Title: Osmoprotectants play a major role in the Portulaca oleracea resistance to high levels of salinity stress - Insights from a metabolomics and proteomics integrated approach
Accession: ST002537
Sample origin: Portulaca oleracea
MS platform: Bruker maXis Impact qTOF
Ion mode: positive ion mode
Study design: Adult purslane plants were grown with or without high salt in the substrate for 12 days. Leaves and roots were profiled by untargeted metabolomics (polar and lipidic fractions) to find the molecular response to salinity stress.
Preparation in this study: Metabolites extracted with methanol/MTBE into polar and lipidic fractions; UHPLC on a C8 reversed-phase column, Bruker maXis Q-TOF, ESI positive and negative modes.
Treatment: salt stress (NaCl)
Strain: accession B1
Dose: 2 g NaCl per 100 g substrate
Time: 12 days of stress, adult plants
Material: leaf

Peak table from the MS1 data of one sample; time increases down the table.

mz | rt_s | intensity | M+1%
952.688 | 415 | 9.1e2 | -
327.077 | 415 | 9.8e2 | -
550.627 | 415 | 7.7e2 | -
955.684 | 415 | 7.4e2 | -
923.008 | 416 | 1.0e3 | -
739.201 | 416 | 9.7e2 | -
331.923 | 416 | 8.2e2 | -
984.200 | 416 | 7.8e2 | -
933.007 | 416 | 7.3e2 | 137
549.404 | 416 | 1.1e3 | -
406.327 | 416 | 9.1e2 | -
1042.244 | 416 | 8.4e2 | -
878.812 | 416 | 8.3e2 | -
315.155 | 417 | 9.1e2 | -
955.181 | 417 | 1.1e3 | -
313.271 | 417 | 7.4e2 | -
758.882 | 418 | 1.1e3 | -
913.996 | 418 | 8.4e2 | -
894.648 | 418 | 8.4e2 | -
797.242 | 418 | 8.0e2 | -
835.936 | 418 | 7.2e2 | -
733.284 | 418 | 8.3e2 | -
1010.730 | 419 | 9.0e2 | -
855.951 | 419 | 8.5e2 | -
797.909 | 419 | 7.5e2 | -
836.606 | 419 | 7.3e2 | -
378.900 | 419 | 7.2e2 | -
383.367 | 419 | 9.5e2 | -
300.893 | 420 | 7.7e2 | -
971.699 | 420 | 8.3e2 | -
1013.223 | 420 | 8.2e2 | -
661.811 | 421 | 1.0e3 | -
926.161 | 421 | 8.6e2 | -
371.227 | 421 | 8.4e2 | -
308.192 | 421 | 8.0e2 | -
363.311 | 421 | 7.4e2 | -
372.884 | 422 | 8.0e2 | -
700.550 | 422 | 9.5e2 | -
758.552 | 422 | 7.6e2 | -
762.304 | 422 | 7.2e2 | -
438.377 | 423 | 9.5e2 | -
777.895 | 423 | 7.2e2 | -
875.300 | 424 | 9.2e2 | -
429.373 | 424 | 8.0e2 | -
817.257 | 424 | 7.7e2 | -
748.044 | 424 | 7.6e2 | -
300.895 | 424 | 7.6e2 | -
739.535 | 424 | 1.0e3 | -
495.830 | 424 | 9.9e2 | -
571.387 | 424 | 8.0e2 | -
331.922 | 425 | 7.6e2 | -
758.220 | 426 | 1.1e3 | -
983.702 | 426 | 1.1e3 | 87
874.965 | 426 | 9.4e2 | -
739.869 | 426 | 9.4e2 | -
720.521 | 426 | 8.0e2 | -
468.387 | 427 | 8.8e2 | -
700.839 | 427 | 8.0e2 | -
894.314 | 427 | 9.1e2 | -
604.835 | 427 | 7.2e2 | -
664.462 | 428 | 9.6e2 | -
315.155 | 428 | 8.5e2 | -
1059.732 | 428 | 7.4e2 | -
816.924 | 428 | 1.2e3 | -
1012.721 | 428 | 1.2e3 | -
297.240 | 428 | 9.8e2 | -
810.076 | 428 | 9.2e2 | -
700.549 | 429 | 1.2e3 | -
751.532 | 429 | 9.0e2 | -
777.895 | 429 | 8.3e2 | -
327.077 | 429 | 7.6e2 | -
886.003 | 429 | 7.3e2 | -
954.679 | 429 | 9.8e2 | -
509.847 | 429 | 8.0e2 | -
461.361 | 430 | 8.4e2 | -
378.898 | 431 | 9.3e2 | -
897.139 | 431 | 7.7e2 | -
739.200 | 431 | 1.2e3 | -
371.225 | 431 | 8.4e2 | -
722.511 | 432 | 9.5e2 | -
368.424 | 432 | 8.1e2 | -
1010.732 | 432 | 8.1e2 | -
816.590 | 432 | 8.0e2 | -
1041.740 | 432 | 7.7e2 | -
495.831 | 432 | 1.0e3 | -
855.618 | 432 | 8.2e2 | -
360.322 | 432 | 7.7e2 | -
758.549 | 433 | 1.1e3 | -
933.006 | 433 | 9.9e2 | -
913.326 | 433 | 7.7e2 | -
1013.722 | 434 | 7.9e2 | -
371.227 | 434 | 7.6e2 | -
339.343 | 434 | 8.3e2 | -
433.330 | 435 | 8.0e2 | -
896.638 | 435 | 7.8e2 | -
874.965 | 435 | 7.7e2 | -
623.028 | 435 | 7.4e2 | -
354.282 | 435 | 1.1e3 | -
838.596 | 435 | 8.7e2 | -
683.570 | 435 | 7.3e2 | -
